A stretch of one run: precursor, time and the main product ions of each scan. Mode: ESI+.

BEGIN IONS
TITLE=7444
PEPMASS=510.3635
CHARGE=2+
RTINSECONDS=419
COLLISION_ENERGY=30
109.101 215
121.101 84
123.117 127
131.070 94
133.086 999
147.117 70
177.112 329
263.237 74
307.263 840
308.267 133
END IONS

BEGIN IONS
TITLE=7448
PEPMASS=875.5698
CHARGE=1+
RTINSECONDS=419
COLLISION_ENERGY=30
874.561 11
875.122 7
875.211 6
875.568 999
876.019 8
END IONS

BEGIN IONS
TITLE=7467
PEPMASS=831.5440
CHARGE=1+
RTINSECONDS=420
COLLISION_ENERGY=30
184.073 10
650.642 6
831.542 999
END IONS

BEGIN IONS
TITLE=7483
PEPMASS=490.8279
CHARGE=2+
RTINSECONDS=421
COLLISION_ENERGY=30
109.101 121
123.117 65
133.086 63
307.263 282
657.367 910
658.370 219
701.392 999
702.395 305
963.622 515
964.625 238
END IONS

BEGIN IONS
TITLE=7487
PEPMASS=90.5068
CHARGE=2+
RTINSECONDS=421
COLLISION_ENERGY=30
44.049 999
END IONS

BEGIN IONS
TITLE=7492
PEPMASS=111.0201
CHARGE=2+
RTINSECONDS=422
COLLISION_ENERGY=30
78.999 406
83.997 139
88.004 213
90.507 999
91.009 75
91.505 142
99.512 518
111.020 615
115.964 108
138.980 67
END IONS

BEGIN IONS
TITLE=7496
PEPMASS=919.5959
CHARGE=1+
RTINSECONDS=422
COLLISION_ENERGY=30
311.294 16
312.297 5
919.594 999
END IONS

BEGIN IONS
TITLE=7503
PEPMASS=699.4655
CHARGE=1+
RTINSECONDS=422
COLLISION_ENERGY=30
89.059 5
306.279 6
329.246 5
699.465 999
END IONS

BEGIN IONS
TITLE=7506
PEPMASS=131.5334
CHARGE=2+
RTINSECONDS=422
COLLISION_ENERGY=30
78.999 112
86.096 324
88.004 116
90.507 798
91.505 88
99.512 542
111.020 999
111.522 87
112.018 118
131.533 122
END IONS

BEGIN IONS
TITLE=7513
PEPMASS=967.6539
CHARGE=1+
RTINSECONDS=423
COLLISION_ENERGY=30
966.646 6
967.131 7
967.240 6
967.653 999
968.070 6
END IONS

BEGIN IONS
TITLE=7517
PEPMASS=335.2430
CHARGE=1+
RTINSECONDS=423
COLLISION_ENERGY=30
69.070 497
81.070 802
83.085 621
94.025 431
95.086 785
205.107 725
221.102 698
226.936 999
246.134 599
END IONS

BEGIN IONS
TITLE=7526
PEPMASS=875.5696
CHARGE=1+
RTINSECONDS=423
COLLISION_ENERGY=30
875.122 7
875.212 6
875.569 999
876.017 7
END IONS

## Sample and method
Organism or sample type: Lacticaseibacillus casei
MS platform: Thermo Orbitrap Exploris 120
Method: positive ion mode, reversed phase
Treatment: hydrogen peroxide oxidative stress
Material: bacterial cells
Medium: MRS
Dose: 1.5 mM
Genotype: evolved strain
Time: 2 hours
Project: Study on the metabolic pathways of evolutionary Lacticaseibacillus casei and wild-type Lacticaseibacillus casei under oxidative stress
